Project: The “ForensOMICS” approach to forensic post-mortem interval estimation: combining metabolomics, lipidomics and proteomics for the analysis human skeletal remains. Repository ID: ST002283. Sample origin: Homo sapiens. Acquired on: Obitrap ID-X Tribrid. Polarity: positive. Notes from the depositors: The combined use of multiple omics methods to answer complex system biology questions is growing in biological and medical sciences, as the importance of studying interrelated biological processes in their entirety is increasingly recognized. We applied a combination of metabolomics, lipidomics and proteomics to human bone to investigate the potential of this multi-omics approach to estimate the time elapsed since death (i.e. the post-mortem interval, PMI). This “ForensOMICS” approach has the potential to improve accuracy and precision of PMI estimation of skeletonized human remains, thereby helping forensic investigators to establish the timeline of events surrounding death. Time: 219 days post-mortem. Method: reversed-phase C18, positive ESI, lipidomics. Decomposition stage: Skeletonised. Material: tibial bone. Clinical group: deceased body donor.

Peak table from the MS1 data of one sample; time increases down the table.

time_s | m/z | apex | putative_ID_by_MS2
8 | 708.5113 | 1.4e6 |
33 | 835.5842 | 9.4e5 |
81 | 378.3581 | 1.0e6 |
81 | 496.4207 | 9.5e5 |
81 | 452.3947 | 8.7e5 |
81 | 505.3896 | 8.7e5 |
81 | 540.4465 | 8.3e5 |
81 | 422.3841 | 8.2e5 |
91 | 537.6759 | 9.2e5 |
92 | 775.4832 | 9.3e5 |
92 | 567.0264 | 8.3e5 |
93 | 628.3815 | 1.9e6 |
93 | 650.3948 | 1.7e6 |
93 | 606.3685 | 1.6e6 | C26H56NO14+
93 | 621.3919 | 1.5e6 |
93 | 709.4442 | 1.3e6 |
93 | 665.4184 | 1.3e6 |
93 | 731.4573 | 1.2e6 |
93 | 694.4205 | 1.2e6 |
93 | 687.4311 | 1.2e6 |
93 | 523.0005 | 1.2e6 |
93 | 753.4702 | 1.1e6 |
93 | 672.9097 | 9.8e5 |
93 | 643.9070 | 9.7e5 |
93 | 538.0102 | 9.5e5 |
93 | 716.4340 | 9.1e5 |
93 | 508.3252 | 8.7e5 |
95 | 643.4051 | 1.5e6 |
95 | 584.3554 | 1.3e6 |
95 | 599.3787 | 1.2e6 |
95 | 672.4080 | 1.2e6 |
95 | 562.3422 | 1.1e6 |
95 | 493.6501 | 1.1e6 |
95 | 650.8965 | 1.0e6 |
95 | 687.9329 | 8.8e5 |
95 | 518.3165 | 8.7e5 |
95 | 628.8833 | 8.4e5 |
95 | 489.3141 | 8.3e5 |
95 | 606.8701 | 8.2e5 |
97 | 608.3844 | 1.9e6 | C26H58NO14+
97 | 652.4106 | 1.9e6 | C28H62NO15+
97 | 696.4363 | 1.3e6 |
97 | 648.3794 | 8.6e5 |
97 | 520.3323 | 2.8e6 | C22H50NO12+
97 | 476.3063 | 2.6e6 |
97 | 564.3581 | 2.5e6 |
100 | 432.2801 | 2.5e6 |
100 | 388.2544 | 2.1e6 |
103 | 623.3865 | 1.4e6 |
103 | 535.3344 | 2.8e6 |
103 | 557.3472 | 2.6e6 |
103 | 601.3734 | 2.1e6 |
103 | 579.3603 | 2.1e6 |
103 | 645.3995 | 1.1e6 |
104 | 513.3215 | 2.5e6 |
105 | 920.5559 | 2.6e6 |
105 | 491.3087 | 2.5e6 |
105 | 964.5820 | 1.8e6 |
105 | 535.8361 | 1.5e6 |
105 | 1008.6077 | 1.4e6 |
105 | 1052.6336 | 1.1e6 |
105 | 876.5296 | 2.9e6 |
105 | 469.2955 | 2.2e6 |
107 | 697.4305 | 8.2e5 |
107 | 788.4779 | 4.4e6 |
107 | 832.5039 | 3.5e6 |
107 | 877.5328 | 1.4e6 |
109 | 565.3525 | 4.5e6 |
109 | 631.3917 | 2.8e6 |
109 | 653.4049 | 1.9e6 |
109 | 675.4177 | 1.5e6 |
109 | 447.2826 | 1.4e6 |
109 | 763.4910 | 9.2e5 |
109 | 744.4522 | 4.6e6 | C38H66NO13+
109 | 543.3396 | 4.2e6 |
109 | 587.3655 | 4.1e6 |
109 | 521.3266 | 4.0e6 |
109 | 612.3734 | 2.6e6 |
109 | 816.2790 | 8.4e5 |
110 | 700.4261 | 4.5e6 |
110 | 656.3998 | 3.9e6 | C34H58NO11+
110 | 609.3785 | 3.8e6 |
110 | 844.3099 | 1.6e6 |
112 | 980.5924 | 4.1e6 |
112 | 1024.6183 | 2.9e6 |
112 | 1068.6443 | 1.8e6 |
112 | 568.3472 | 1.6e6 | C30H50NO9+
112 | 1112.6702 | 1.3e6 |
112 | 748.4743 | 9.7e5 |
112 | 522.3298 | 9.3e5 |
112 | 544.3428 | 9.2e5 |
113 | 892.5396 | 6.4e6 |
113 | 936.5660 | 5.3e6 |
113 | 499.3139 | 2.9e6 |
113 | 524.3213 | 1.0e6 |
114 | 848.5135 | 7.0e6 |
114 | 639.3967 | 2.1e6 |
114 | 661.4100 | 1.6e6 |
114 | 477.3007 | 1.4e6 |
114 | 683.4230 | 1.3e6 |
